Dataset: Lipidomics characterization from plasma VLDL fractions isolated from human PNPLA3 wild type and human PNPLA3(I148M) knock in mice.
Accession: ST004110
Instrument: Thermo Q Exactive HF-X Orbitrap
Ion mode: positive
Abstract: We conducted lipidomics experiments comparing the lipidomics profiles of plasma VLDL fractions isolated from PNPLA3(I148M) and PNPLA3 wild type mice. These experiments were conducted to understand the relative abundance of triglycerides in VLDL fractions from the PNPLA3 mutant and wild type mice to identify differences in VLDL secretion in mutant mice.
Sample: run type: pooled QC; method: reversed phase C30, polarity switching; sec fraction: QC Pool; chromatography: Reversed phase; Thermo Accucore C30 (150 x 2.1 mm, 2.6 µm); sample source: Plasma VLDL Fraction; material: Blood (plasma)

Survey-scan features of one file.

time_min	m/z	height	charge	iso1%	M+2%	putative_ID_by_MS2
13.78	812.6151	7.9e6	1	48	15	C46H87NO8P+
13.94	746.6046	1.2e6	1	44	-
13.97	1251.3599	1.2e6	-	-	-
13.99	1286.3716	1.2e6	-	-	-
14.02	1220.3443	1.9e7	1	115	-
14.02	1056.2752	1.8e6	1	95	95
14.02	1287.3707	1.3e6	1	70	-
14.02	1247.3548	1.5e6	-	-	-
14.03	1248.3590	2.2e6	1	108	81
14.22	800.6155	1.5e6	-	-	-	C45H87NO8P+
14.28	550.6280	1.7e6	-	-	-
14.28	818.2242	1.2e6	1	76	68
14.51	762.5995	1.2e6	-	-	-	PC 34:0, C42H84NO8P [M+H]+
14.52	610.5391	1.7e6	1	38	-
14.53	789.6185	4.5e6	-	-	-
14.53	812.6705	1.4e6	1	30	-
14.56	811.6674	2.4e6	-	-	-	SM 42:3;O2, C47H91N2O6P [M+H]+
14.56	790.6221	1.2e6	1	23	-
14.56	788.6150	8.8e6	-	-	-	C44H87NO8P+
14.66	914.2807	1.3e6	-	-	-
14.66	875.2631	2.1e6	-	-	-
14.68	874.2649	2.2e6	-	-	-
14.69	832.3124	2.4e6	-	-	-
14.72	848.2530	3.2e6	1	64	-
14.73	897.2654	9.3e6	1	82	-
14.73	900.2638	3.8e6	-	-	-
14.73	817.2130	1.4e6	-	-	-
14.73	565.5653	1.3e6	-	-	-
14.74	832.2392	4.2e8	1	82	70
14.74	859.2496	2.5e7	1	78	60
14.74	864.2437	1.7e6	-	-	-
14.74	876.2633	1.2e6	-	-	-
14.74	840.2331	1.2e6	-	-	-
14.74	818.2147	1.2e6	1	74	-
14.74	883.2488	1.7e6	1	73	61
14.74	840.2872	1.1e6	-	-	-
14.75	873.2657	2.9e6	-	-	-
14.77	832.3121	3.0e6	-	-	-
14.77	832.3318	2.9e6	1	75	71
14.77	834.3118	1.7e6	-	-	-
14.77	832.3593	1.1e6	-	-	-
14.77	899.2648	7.0e6	-	-	-
14.77	846.2544	5.1e6	1	82	-
14.77	911.2811	3.3e6	1	91	74
14.77	832.1668	1.8e6	-	-	-
14.77	901.2638	1.8e6	-	-	-
14.77	834.1631	1.7e6	1	39	-
14.78	839.2349	3.3e6	-	-	-
14.80	863.2435	4.1e6	-	-	-
14.86	1300.3635	2.0e6	-	-	-
14.87	1294.3624	1.2e7	1	125	-
14.87	1323.3769	1.6e6	-	-	-
14.87	1132.2935	1.2e6	-	-	-
14.89	1322.3780	1.4e6	-	-	-
14.90	1324.3791	1.3e6	1	72	48
14.95	1130.2935	1.1e6	1	103	-
15.59	1372.3799	5.6e6	-	-	-
15.61	1368.3814	6.9e6	1	131	-
15.62	1371.3810	7.8e6	-	-	-
15.62	1374.3828	1.7e6	-	-	-
15.63	924.2735	1.4e6	-	-	-
15.63	959.2721	1.2e6	-	-	-
15.64	1370.3804	1.0e7	-	-	-
15.64	1373.3797	3.2e6	-	-	-
15.65	898.3634	1.1e6	-	-	-
15.66	947.2850	2.7e6	-	-	-
15.68	971.2846	1.1e7	1	93	-
15.68	985.2992	2.8e6	-	-	-
15.68	987.3001	2.4e6	1	58	-
15.68	935.2660	1.3e7	1	62	33
15.68	975.2823	2.9e6	-	-	-
15.68	948.2837	2.8e6	1	86	55
15.68	907.1745	1.7e6	-	-	-
15.68	957.2696	1.5e6	-	-	-
15.68	563.4426	1.2e6	-	-	-
15.69	906.2582	3.6e8	1	87	79
15.69	933.2687	1.8e7	-	-	-
15.69	920.2739	5.8e6	1	77	71
15.71	938.2640	1.8e6	1	53	-
15.71	976.2813	1.3e6	-	-	-
15.71	934.2684	1.5e7	-	-	-
15.71	973.2831	8.7e6	1	59	-
15.71	914.2503	2.4e6	1	44	-
15.71	907.1524	1.9e6	-	-	-
15.71	958.2659	1.3e6	-	-	-
15.72	986.3016	2.8e6	-	-	-
15.74	908.1505	1.6e6	1	59	-
15.75	906.3424	2.5e6	1	73	66
15.76	1206.3147	1.2e6	1	63	46
15.77	649.6600	1.2e6	1	43	-
15.79	686.6555	2.9e6	1	43	-
15.79	891.2355	1.2e6	-	-	-
15.81	669.6287	2.2e6	1	47	-
15.82	814.6864	5.0e6	-	-	-
15.86	813.6831	8.8e6	-	-	-	SM 42:2;O2, C47H93N2O6P [M+H]+
15.87	815.6900	1.5e6	1	15	-
16.00	787.6682	4.0e6	1	50	-
16.38	1011.2848	4.3e6	-	-	-
16.38	1031.2874	1.2e6	-	-	-
16.38	1033.2875	1.1e6	-	-	-
16.39	980.3692	2.2e6	1	78	84
16.40	980.3963	2.0e6	-	-	-
16.40	1059.3186	3.4e6	-	-	-
16.40	989.2800	1.3e6	-	-	-
16.43	987.2721	6.6e6	1	33	-
16.43	1012.2861	2.4e6	-	-	-
16.44	1050.3005	1.9e6	-	-	-
16.44	981.3961	2.1e6	1	91	-
16.44	1032.2876	1.4e6	-	-	-
16.44	965.2521	1.4e6	1	85	66
16.45	980.2770	3.2e8	1	95	92
16.45	994.2919	5.8e6	1	86	90
16.45	981.1585	2.4e6	1	87	50
16.45	989.2696	1.3e6	-	-	-
16.46	1007.2871	1.4e7	1	97	91
16.46	1046.3038	1.3e7	1	91	59
16.46	1045.3028	1.2e7	-	-	-
16.46	1060.3195	3.6e6	1	93	64
16.46	1021.3029	3.1e6	1	100	94
16.54	939.8472	1.3e6	-	-	-
16.73	801.6837	1.2e6	-	-	-
16.86	967.8789	4.9e6	1	64	-
16.86	947.9095	1.1e6	-	-	-
16.90	969.8864	1.3e6	1	29	-
16.98	1083.3053	1.1e7	-	-	-
16.99	1095.3203	2.7e6	-	-	-
17.00	1120.3227	1.1e7	-	-	-
17.00	1069.3115	4.0e6	1	105	64
17.00	1134.3386	3.9e6	1	96	-
17.00	1098.3187	1.8e6	1	64	34
17.00	1039.2724	1.2e6	1	82	-
17.00	1054.2956	2.8e8	1	101	99
17.01	1081.3060	1.2e7	1	106	-
17.01	1084.3059	8.4e6	1	53	29
17.01	1055.1900	1.6e6	-	-	-
17.01	214.2398	1.1e6	-	-	-
17.02	1121.3213	1.1e7	1	66	-
17.02	1119.3217	1.0e7	-	-	-
17.02	1136.3348	2.8e6	1	64	-
17.02	1055.4286	2.0e6	1	79	61
17.03	1133.3364	3.7e6	-	-	-
17.03	1097.3214	2.9e6	-	-	-
17.03	1124.3214	2.4e6	-	-	-
17.03	1062.2909	2.9e6	-	-	-
17.04	1072.3102	1.6e6	-	-	-
17.05	1068.3100	3.9e6	-	-	-
17.05	1125.3181	1.2e6	-	-	-
17.06	1123.3198	4.4e6	-	-	-
17.06	1096.3221	3.1e6	-	-	-
17.33	816.7020	1.4e6	-	-	-
17.36	815.6990	2.5e6	-	-	-	SM 42:1;O2, C47H95N2O6P [M+H]+
17.38	984.9042	1.7e6	-	-	-
17.41	967.8786	9.6e6	1	66	24
17.41	989.8608	1.3e6	1	60	27
17.41	947.9097	2.0e6	1	70	26
17.43	985.9108	1.6e6	1	39	-
17.47	1170.3419	2.5e6	-	-	-
17.48	1136.3095	3.7e6	-	-	-
17.48	1212.3535	1.2e6	-	-	-
17.49	1113.2887	1.1e6	1	89	-
17.50	1156.3269	1.1e7	1	102	71
17.50	1193.3405	9.6e6	1	113	-
17.50	1155.3248	9.3e6	-	-	-
17.50	1209.3556	4.5e6	1	76	45
17.50	1207.3565	4.1e6	-	-	-
17.51	1128.3146	2.4e8	1	111	-
17.51	1169.3408	2.0e6	-	-	-
17.51	1137.3109	1.4e6	-	-	-
17.52	1143.3300	4.7e6	1	90	77
17.52	1142.3292	3.7e6	-	-	-
17.52	1171.3402	2.4e6	1	79	47
17.52	1129.4620	1.8e6	1	105	68
17.52	1129.1682	1.7e6	1	98	64
17.52	1129.4301	1.7e6	1	96	62
17.52	1208.3572	4.5e6	-	-	-
17.52	1284.1591	2.3e6	1	56	20
17.53	1129.1977	1.4e6	1	112	-
17.56	1266.1294	3.4e6	1	95	53
17.57	1283.1553	2.6e6	-	-	-
17.86	1204.4616	1.2e6	1	68	-
17.88	1231.3448	9.4e6	-	-	-
17.89	1281.3748	3.8e6	1	112	-
17.89	1245.3596	2.4e6	1	77	59
17.90	1204.1708	2.0e6	1	74	42
17.90	1187.3080	1.2e6	-	-	-
17.90	1202.3334	2.0e8	1	118	-
17.90	1268.3600	9.9e6	1	109	80
17.90	1232.3463	7.8e6	1	63	-
17.90	1229.3432	7.6e6	-	-	-
17.90	1205.4932	1.2e6	1	60	-
17.91	1209.3288	1.3e7	1	35	15
17.91	1230.3461	1.0e7	-	-	-
17.93	1217.3488	4.5e6	1	95	62
17.93	1216.3480	3.6e6	-	-	-
17.93	1203.2044	1.6e6	1	100	70
17.94	1208.3291	2.8e7	-	-	-
17.94	1267.3593	8.6e6	-	-	-
17.94	1203.1727	1.9e6	-	-	-
17.94	1203.4952	1.6e6	1	109	-
17.94	699.6028	1.5e6	-	-	-
